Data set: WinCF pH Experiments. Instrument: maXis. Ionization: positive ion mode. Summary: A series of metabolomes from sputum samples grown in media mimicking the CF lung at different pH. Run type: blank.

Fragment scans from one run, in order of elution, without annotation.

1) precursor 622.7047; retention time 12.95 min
- 62.006(3)
- 178.079(4)
- 211.228(3)
- 252.304(16)
- 253.307(4)
- 264.307(100)
- 265.311(33)
- 266.314(4)
- 282.318(23)
- 282.351(15)
- 283.323(4)
- 284.330(6)
- 292.339(4)
- 340.404(7)
- 341.410(4)
- 432.442(4)
- 454.545(4)
- 520.671(7)
- 521.653(4)
- 524.631(3)
- 604.688(4)
- 620.714(4)

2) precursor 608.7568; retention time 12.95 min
- 100.121(35)
- 121.120(37)
- 125.086(34)
- 133.101(39)
- 142.153(39)
- 205.139(37)
- 215.138(32)
- 256.308(39)
- 284.331(44)
- 288.115(33)
- 294.320(36)
- 300.949(40)
- 317.192(37)
- 324.402(37)
- 356.412(34)
- 520.641(100)
- 538.684(47)
- 590.733(33)
- 605.239(33)
- 605.677(35)
- 606.634(33)
- 606.792(33)

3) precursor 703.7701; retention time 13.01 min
- 111.110(5)
- 119.082(6)
- 124.122(6)
- 125.109(7)
- 137.088(5)
- 166.144(21)
- 167.146(6)
- 184.124(100)
- 185.126(7)
- 186.136(5)
- 195.187(5)
- 339.396(8)
- 359.265(5)
- 418.479(5)
- 480.672(5)
- 511.712(5)
- 566.727(5)
- 699.831(5)
- 699.978(5)
- 700.844(10)
- 701.230(7)
- 701.586(5)

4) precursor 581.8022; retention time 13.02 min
- 120.007(41)
- 179.172(45)
- 231.119(58)
- 246.144(38)
- 303.271(42)
- 305.328(38)
- 464.652(39)
- 492.678(69)
- 493.695(36)
- 520.575(37)
- 520.722(70)
- 521.730(100)
- 521.796(36)
- 536.130(39)
- 536.723(50)
- 537.727(96)
- 538.578(50)
- 538.734(92)
- 563.736(36)
- 578.807(49)
- 579.516(96)
- 581.798(38)

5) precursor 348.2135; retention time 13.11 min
- 107.050(10)
- 124.085(7)
- 127.116(7)
- 136.115(7)
- 148.087(54)
- 165.111(7)
- 180.108(7)
- 188.118(8)
- 189.121(8)
- 190.098(7)
- 206.139(19)
- 230.138(100)
- 230.188(9)
- 231.140(37)
- 232.104(8)
- 232.880(7)
- 248.143(12)
- 249.161(7)
- 254.141(7)
- 281.160(8)
- 317.179(8)
- 332.189(12)

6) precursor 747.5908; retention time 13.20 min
- 48.995(3)
- 125.003(3)
- 149.141(3)
- 162.953(3)
- 184.072(100)
- 185.079(17)
- 195.000(3)
- 205.109(3)
- 218.916(3)
- 222.063(3)
- 225.139(5)
- 237.172(3)
- 267.266(8)
- 342.295(3)
- 464.333(3)
- 506.797(3)
- 509.432(3)
- 587.555(4)
- 603.548(8)
- 604.542(6)
- 605.552(17)
- 744.622(3)

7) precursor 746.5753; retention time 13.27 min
- 126.051(4)
- 162.985(4)
- 166.019(5)
- 168.065(4)
- 172.859(5)
- 184.071(100)
- 185.077(13)
- 186.078(6)
- 204.086(4)
- 232.904(4)
- 308.294(4)
- 313.983(5)
- 359.912(5)
- 384.393(4)
- 572.285(4)
- 602.525(4)
- 603.526(7)
- 603.631(5)
- 604.515(6)
- 605.541(16)
- 606.550(6)
- 696.028(4)

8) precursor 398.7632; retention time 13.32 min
- 163.015(20)
- 184.074(19)
- 214.918(17)
- 250.940(24)
- 264.268(22)
- 295.195(19)
- 313.207(29)
- 319.195(34)
- 321.209(17)
- 331.211(25)
- 337.207(100)
- 338.206(23)
- 339.216(64)
- 357.233(24)
- 362.260(28)
- 370.247(38)
- 371.264(23)
- 371.764(19)
- 378.758(20)
- 379.253(29)
- 380.271(17)
- 389.261(19)

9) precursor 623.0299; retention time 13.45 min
- 185.010(56)
- 232.929(52)
- 253.275(61)
- 289.931(55)
- 315.028(94)
- 331.944(52)
- 353.949(51)
- 368.819(54)
- 378.367(78)
- 404.940(56)
- 411.829(56)
- 436.475(64)
- 445.265(84)
- 451.456(51)
- 477.979(68)
- 478.011(66)
- 540.002(98)
- 540.127(54)
- 555.442(72)
- 558.027(100)
- 560.965(53)
- 623.028(98)
